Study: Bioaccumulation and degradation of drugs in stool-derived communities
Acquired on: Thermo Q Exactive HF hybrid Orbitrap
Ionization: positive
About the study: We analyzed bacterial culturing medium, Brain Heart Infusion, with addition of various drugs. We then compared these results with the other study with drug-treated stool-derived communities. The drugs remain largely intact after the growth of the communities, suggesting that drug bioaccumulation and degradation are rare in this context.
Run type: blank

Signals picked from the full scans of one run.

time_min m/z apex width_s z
1.21 196.1557 6.3e4 5 -
1.21 98.9619 5.1e4 2 -
1.21 120.0257 4.3e4 3 -
1.22 218.1541 3.9e5 91 -
1.22 137.1074 1.9e5 9 -
1.22 663.4539 1.6e5 34 -
1.22 681.4836 1.5e5 35 -
1.22 424.3635 8.8e4 9 -
1.22 155.9937 6.7e4 9 -
1.22 482.4056 6.5e4 5 -
1.22 226.1803 5.5e4 2 -
1.22 331.9170 5.2e4 3 -
1.22 98.9845 5.0e4 3 -
1.22 404.8167 4.4e4 2 -
1.22 240.9907 1.4e5 8 -
1.23 209.1537 9.1e4 32 -
1.23 380.3372 6.5e4 19 -
1.23 344.2279 5.0e4 5 -
1.23 430.4084 4.9e4 4 -
1.24 182.9756 1.8e5 5 -
1.24 208.1275 1.0e5 33 -
1.24 168.9196 5.4e4 5 -
1.24 149.1173 4.9e4 3 -
1.24 82.0656 4.5e4 2 -
1.24 153.0911 4.2e4 6 -
1.24 139.0502 1.3e5 8 -
1.24 339.3453 1.2e5 43 -
1.24 99.0139 9.2e4 4 -
1.24 183.1017 9.1e4 37 -
1.24 225.0151 6.6e4 9 -
1.24 182.9621 6.4e4 4 -
1.24 256.1754 6.1e4 5 -
1.24 386.8738 6.0e4 10 -
1.24 486.8459 4.3e4 3 -
1.25 138.0550 8.9e4 14 -
1.25 408.3686 5.7e4 7 -
1.25 251.1279 5.3e4 5 -
1.26 196.1592 1.6e5 50 -
1.26 358.2013 6.1e4 12 -
1.26 363.1719 4.2e4 2 -
1.26 207.1242 8.0e5 80 -
1.26 565.5669 3.5e5 48 -
1.26 214.1012 1.5e5 3 -
1.26 120.0558 8.8e4 29 -
1.26 235.1190 8.0e4 16 -
1.26 148.1122 6.7e4 7 -
1.26 189.1486 5.7e4 4 -
1.26 198.2366 5.1e4 11 -
1.27 183.0286 9.9e4 6 -
1.27 124.0927 8.7e4 20 -
1.27 132.1299 6.8e4 17 -
1.27 190.9670 6.3e4 19 -
1.27 229.1546 6.0e4 11 -
1.27 141.0910 5.3e4 7 -
1.27 337.1210 4.6e4 4 -
1.27 96.0811 4.0e4 3 -
1.28 196.2192 9.9e4 36 -
1.28 124.1123 8.3e4 28 -
1.28 282.9105 6.4e4 13 -
1.28 167.1179 5.0e4 6 -
1.29 182.1540 3.8e5 11 -
1.29 198.1767 2.0e5 12 -
1.29 184.9894 7.5e4 5 -
1.29 282.2793 7.4e4 30 -
1.29 330.2638 7.0e4 3 -
1.29 184.1332 6.1e4 2 -
1.29 182.9381 9.9e4 2 -
1.29 664.4571 7.9e4 14 -
1.29 112.0508 5.7e4 7 -
1.29 206.0668 5.5e4 5 -
1.29 167.1068 4.9e4 7 -
1.29 187.9846 4.8e4 4 -
1.30 182.9929 1.4e5 7 -
1.30 139.0503 1.3e5 12 -
1.30 351.2355 7.2e4 5 -
1.30 358.9622 6.6e4 3 -
1.31 232.0267 8.6e4 17 -
1.31 406.3293 6.8e4 7 -
1.31 222.0164 6.4e4 6 -
1.31 124.0617 6.2e4 20 -
1.31 133.0991 6.2e4 5 -
1.31 141.1387 5.3e4 4 -
1.31 83.0859 5.0e4 4 -
1.31 103.0546 5.0e4 7 -
1.31 165.1023 4.5e4 4 -
1.31 134.0449 4.5e4 4 -
1.31 196.1555 7.2e4 5 -
1.31 183.0006 5.4e4 2 -
1.31 163.0978 4.6e4 9 -
1.31 73.0765 4.1e4 3 -
1.32 219.1574 8.4e4 29 -
1.32 99.0139 6.9e4 4 -
1.32 132.0741 6.5e4 29 -
1.32 264.1960 6.5e4 5 -
1.32 190.1226 5.3e4 4 -
1.32 134.1176 5.2e4 4 -
1.33 121.0844 8.4e4 25 -
1.33 610.6244 7.8e4 21 -
1.33 201.9759 6.7e4 16 -
1.33 214.1089 6.3e4 6 -
1.33 449.8145 5.7e4 5 -
1.33 153.1022 5.6e4 3 -
1.33 149.1172 5.0e4 4 -
1.33 245.1285 6.2e4 17 -
1.33 198.1333 3.8e4 3 -
1.34 77.0395 1.0e5 3 -
1.34 145.0721 5.4e4 6 -
1.35 137.0710 7.0e4 13 -
1.35 196.2220 7.0e4 4 -
1.35 218.0111 6.1e4 2 -
1.35 350.3266 4.3e4 4 -
1.35 84.0812 9.9e5 2 -
1.35 170.1540 6.8e5 7 1
1.35 199.0803 8.8e4 7 -
1.35 232.9888 7.7e4 17 -
1.35 175.0827 5.9e4 6 -
1.35 99.0137 5.8e4 4 -
1.35 207.0877 5.2e4 2 -
1.35 126.0773 4.8e4 12 -
1.36 288.1959 5.2e5 8 1
1.36 282.2065 1.1e5 6 -
1.36 153.1275 1.1e5 15 -
1.36 154.1227 1.0e5 7 -
1.36 196.1194 9.6e4 19 -
1.36 188.1283 6.8e4 10 -
1.36 215.1180 5.4e4 3 -
1.36 148.1122 5.1e4 2 -
1.36 337.1212 4.7e4 4 -
1.37 123.0918 4.0e5 72 -
1.37 313.2023 1.2e5 12 -
1.37 214.0302 9.0e4 14 -
1.37 124.0815 8.9e4 10 -
1.37 189.1135 8.1e4 5 -
1.37 271.1668 7.2e4 5 -
1.37 98.9845 7.1e4 23 -
1.37 190.0976 6.8e4 17 -
1.37 482.4053 6.1e4 10 -
1.37 122.0715 5.6e4 5 -
1.37 218.2115 5.2e4 5 -
1.37 169.1226 4.7e4 3 -
1.38 241.0019 8.9e4 38 -
1.38 330.9309 7.7e4 34 -
1.38 249.2061 5.9e4 2 -
1.38 173.1285 5.6e4 15 -
1.38 193.9593 1.4e5 25 -
1.38 215.9799 8.7e4 45 -
1.38 277.8604 7.1e4 12 -
1.38 286.8921 4.5e4 4 -
1.38 133.9270 4.1e4 4 -
1.39 110.5221 1.6e5 2 -
1.39 182.9758 1.5e5 8 -
1.39 179.1432 1.3e5 5 -
1.39 77.0393 9.8e4 3 -
1.39 308.8579 6.9e4 27 -
1.39 208.1908 6.3e4 8 -
1.39 155.1068 5.4e4 8 -
1.39 225.0150 5.4e4 3 -
1.40 196.1613 1.4e5 4 -
1.40 192.1020 1.1e5 61 -
1.40 182.9412 8.4e4 6 -
1.40 180.1020 6.9e4 8 -
1.40 243.0176 5.7e4 8 -
1.40 127.0503 5.5e4 4 -
1.40 102.0665 5.0e4 2 -
1.40 161.1173 3.8e4 3 -
1.40 72.0449 1.6e5 66 -
1.40 144.1384 1.6e5 21 -
1.40 237.1697 9.3e4 7 -
1.40 226.1803 7.7e4 4 -
1.40 134.1062 6.0e4 6 -
1.40 153.1023 5.6e4 10 -
1.40 194.1177 5.0e4 5 -
1.41 124.0618 7.4e4 13 -
1.41 148.0970 4.2e4 3 -
1.42 191.9622 3.3e5 24 -
1.42 214.1020 1.9e5 5 -
1.42 358.2014 8.8e4 4 -
1.42 99.0139 6.1e4 5 -
1.42 201.9993 5.9e4 9 -
1.42 350.3267 4.1e4 5 -
1.42 538.5388 1.7e5 41 -
1.42 69.0704 6.9e4 25 -
1.42 182.9984 5.9e4 6 -
1.42 138.1026 5.6e4 10 -
1.42 159.1492 5.5e4 3 -
1.42 316.8914 5.4e4 8 -
1.42 149.1173 5.3e4 3 -
1.42 73.0766 4.7e4 3 -
1.42 189.1486 4.5e4 4 -
1.43 593.5981 1.1e5 9 -
1.43 183.9843 1.0e5 9 -
1.43 262.1804 9.4e4 8 -
1.43 394.3529 8.0e4 33 -
1.43 186.1853 7.6e4 48 -
1.43 132.0749 6.3e4 4 -
1.43 424.3637 5.5e4 3 -
1.43 309.2273 5.3e4 7 -
1.44 139.9977 9.8e4 11 -
1.44 393.2201 6.0e4 3 -
1.44 179.1280 5.2e4 5 -
1.44 199.1694 4.3e4 4 -
1.44 99.0808 4.1e4 2 -
1.44 254.1615 4.1e4 3 -
1.44 193.1085 1.5e5 17 -
1.44 184.1333 6.8e4 14 -
1.44 420.3188 6.7e4 3 -
1.44 215.1181 4.9e4 2 -
1.44 152.0819 4.3e4 7 -
1.45 158.1540 6.0e5 84 -
1.45 384.3474 5.6e5 75 -
1.45 338.3418 4.7e5 66 -
1.45 415.2116 8.1e4 38 -
1.45 150.1278 5.3e4 6 -
1.45 230.0846 5.2e4 3 -
1.45 153.0911 5.2e4 5 -
1.45 99.5126 4.9e4 5 -
1.45 345.8476 4.8e4 5 -
1.45 96.9617 4.6e4 2 -
1.46 331.0024 8.6e4 11 -
1.46 272.1505 6.9e4 20 -
1.46 155.9855 5.5e4 12 -
1.46 111.0807 5.1e4 7 -
1.46 190.9785 4.1e4 3 -
1.47 132.0962 9.5e4 13 -
1.47 438.3790 8.1e4 27 -
1.47 277.1913 5.6e4 2 -
1.47 207.0878 5.2e4 5 -
1.47 344.2283 4.7e4 4 -
1.47 198.2369 4.4e4 5 -
1.47 228.1959 3.1e5 50 -
1.47 196.1613 1.7e5 6 -
1.47 196.1559 8.8e4 7 -
1.47 170.9611 8.5e4 31 -
1.47 460.2697 8.2e4 11 -
1.47 168.1385 6.8e4 5 -
1.47 173.0008 6.7e4 12 -
1.47 82.0656 6.2e4 5 -
1.47 133.0319 5.1e4 12 -
1.47 169.1224 4.3e4 6 -
1.47 310.8550 4.2e4 5 -
1.48 214.0705 7.2e4 5 -
1.48 197.0011 7.1e4 5 -
1.48 148.0871 6.3e4 7 -
1.48 245.1286 5.5e4 5 -
1.48 225.0151 4.1e4 7 -
1.48 337.1209 4.0e4 3 -
1.49 87.0921 8.1e4 34 -
1.49 216.1384 8.1e4 40 -
1.49 246.2428 5.6e4 4 -
1.49 129.0660 1.9e5 42 -
1.49 124.0818 9.6e4 8 -
1.49 280.1626 6.5e4 3 -
1.49 141.0910 5.3e4 4 -
1.49 356.2798 4.7e4 4 -
1.50 385.2455 9.5e4 17 -
1.50 610.6244 7.7e4 16 -
1.50 213.1599 6.3e4 5 -
1.50 189.1485 5.7e4 5 -
1.51 148.1121 6.4e4 9 -
1.51 122.0715 4.8e4 3 -
1.51 125.0962 4.4e4 2 -
1.51 212.1646 1.6e5 12 -
1.51 182.9759 1.5e5 9 -
1.51 271.1666 7.5e4 14 -
1.51 156.1020 7.3e4 17 -
1.51 235.1541 7.1e4 20 -
1.52 350.3266 6.0e4 5 -
1.52 173.1286 5.7e4 5 -
1.52 101.1077 5.4e4 2 -
1.52 130.0652 4.7e4 2 -
1.52 185.1286 4.3e4 3 -
1.52 468.3899 4.1e4 3 -
1.53 98.5124 9.7e5 6 -
1.53 165.1136 2.2e5 53 -
1.53 249.1347 1.5e5 62 -
1.53 244.1909 9.9e4 12 -
1.53 254.1401 9.1e4 23 -
1.53 171.1381 7.6e4 43 -
1.53 197.1676 7.4e4 7 -
1.53 100.0396 6.7e4 13 -
1.53 330.2641 6.4e4 9 -
1.53 189.1134 6.4e4 7 -
1.53 167.1068 5.8e4 3 -
1.53 213.2148 4.9e4 10 -
1.53 190.1227 4.6e4 8 -
1.53 153.0110 4.5e4 3 -
1.53 351.2354 1.1e5 3 -
1.53 251.0469 9.4e4 28 -
1.53 146.0602 7.7e4 14 -
1.53 380.3371 7.5e4 15 -
1.53 117.0912 7.2e4 11 -
1.53 251.1279 6.9e4 2 -
1.53 235.1189 6.7e4 9 -
1.53 243.2877 5.9e4 3 -
1.53 98.0139 4.4e4 5 -
1.53 243.0176 4.1e4 5 -
1.54 196.1213 7.0e4 4 -
1.54 153.0659 5.8e4 5 -
1.54 302.3054 5.7e4 4 -
1.55 214.1016 1.4e5 5 -
1.55 196.2218 8.9e4 7 -
1.55 134.1062 6.8e4 7 -
1.55 112.0508 6.5e4 12 -
1.55 388.2544 5.6e4 3 -
1.55 182.0224 5.5e4 7 -
1.55 102.1316 4.5e4 5 -
1.55 226.1802 7.8e4 20 -
1.55 138.0551 6.5e4 11 -
1.55 357.8767 5.5e4 3 -
1.55 230.1752 5.1e4 3 -
1.55 182.2937 4.4e4 3 -
1.56 132.1297 6.4e4 31 -
1.56 96.0811 5.1e4 8 -
1.56 111.0807 4.3e4 4 -
1.57 139.0503 1.4e5 20 -
1.57 87.0557 8.2e4 65 -
1.57 294.2066 7.6e4 37 -
1.57 132.0740 7.4e4 38 -
1.57 60.0578 7.0e4 3 -
1.57 139.0755 5.6e4 7 -
1.57 206.0668 5.1e4 5 -
1.57 137.0710 7.0e4 5 -
1.58 396.9031 1.8e5 33 -
1.58 69.0453 8.2e4 43 -
1.58 112.0396 5.7e4 2 -
1.58 112.1123 5.0e4 3 -
1.58 322.8834 4.5e4 5 -
1.59 183.9850 1.4e5 7 -
1.60 182.9755 1.9e5 7 -
1.60 130.1228 1.5e5 5 -
1.60 139.1118 7.1e4 10 -
1.60 61.0410 6.4e4 7 -
1.60 165.0912 4.9e4 3 -
1.60 242.2843 2.5e5 11 -
1.60 196.1588 1.4e5 7 -
1.60 239.1490 9.6e4 30 -
1.60 344.2280 7.8e4 14 -
1.60 198.1491 7.5e4 47 -
1.60 201.9992 7.3e4 11 -
1.60 536.1657 6.7e4 24 -
1.60 117.1025 6.6e4 59 -
1.60 112.0953 6.4e4 5 -
1.60 93.0742 5.7e4 3 -
1.60 215.1181 5.1e4 5 -
1.60 133.0990 4.8e4 5 -
1.61 213.1135 1.9e5 36 -
1.61 188.1282 8.8e4 6 -
1.61 300.2020 8.6e4 14 -
1.61 331.9160 7.5e4 7 -
1.61 150.1278 7.4e4 10 -
1.61 256.1756 6.6e4 23 -
1.61 158.0965 6.0e4 7 -
1.61 229.1547 5.9e4 4 -
1.61 201.9759 5.5e4 5 -
1.61 309.2273 5.2e4 5 -
1.61 190.9669 4.3e4 6 -
1.62 196.1528 5.3e4 8 -
1.62 182.1904 5.0e4 3 -
1.62 190.1226 3.6e4 4 -
1.62 182.9389 1.2e5 18 -
1.62 148.0871 6.5e4 6 -
1.62 112.0872 6.5e4 3 -
1.63 96.9722 8.0e4 13 -
1.63 200.1920 7.8e4 41 -
1.63 170.1539 6.4e4 3 -
1.63 232.0267 6.0e4 2 -
1.63 243.0176 4.8e4 3 -
1.63 167.1180 4.8e4 4 -
1.64 158.1177 6.7e5 118 -
1.64 148.0968 3.5e5 5 -
1.64 182.9948 1.9e5 13 -
1.64 99.0139 1.2e5 6 -
1.64 196.1209 8.4e4 7 -
1.64 184.1082 8.1e4 19 -
1.64 155.1067 6.8e4 14 -
1.64 190.0975 6.3e4 7 -
1.64 134.1068 6.2e4 3 -
1.64 319.1666 5.2e4 3 -
1.64 146.1177 5.1e4 3 -
1.64 182.0813 1.9e5 48 -
1.64 332.9113 1.6e5 20 -
1.64 409.8206 1.0e5 12 -
1.64 132.0657 7.2e4 19 -
1.64 205.0172 7.1e4 14 -
1.64 330.9311 6.8e4 24 -
1.64 212.1491 5.4e4 6 -
1.64 118.0685 5.3e4 7 -
1.64 170.9611 5.3e4 3 -
1.64 161.1173 5.2e4 3 -
1.64 157.0973 4.8e4 4 -
1.65 98.0716 3.1e5 40 -
1.65 170.1176 1.8e5 73 -
1.65 139.9987 1.2e5 21 -
1.65 197.1674 7.2e4 7 -
1.65 158.9724 7.2e4 18 -
1.65 254.1401 7.2e4 9 -
1.66 196.1596 1.8e5 5 -
1.66 183.0296 1.3e5 11 -
1.66 231.1235 1.2e5 27 -
1.66 433.8192 1.0e5 19 -
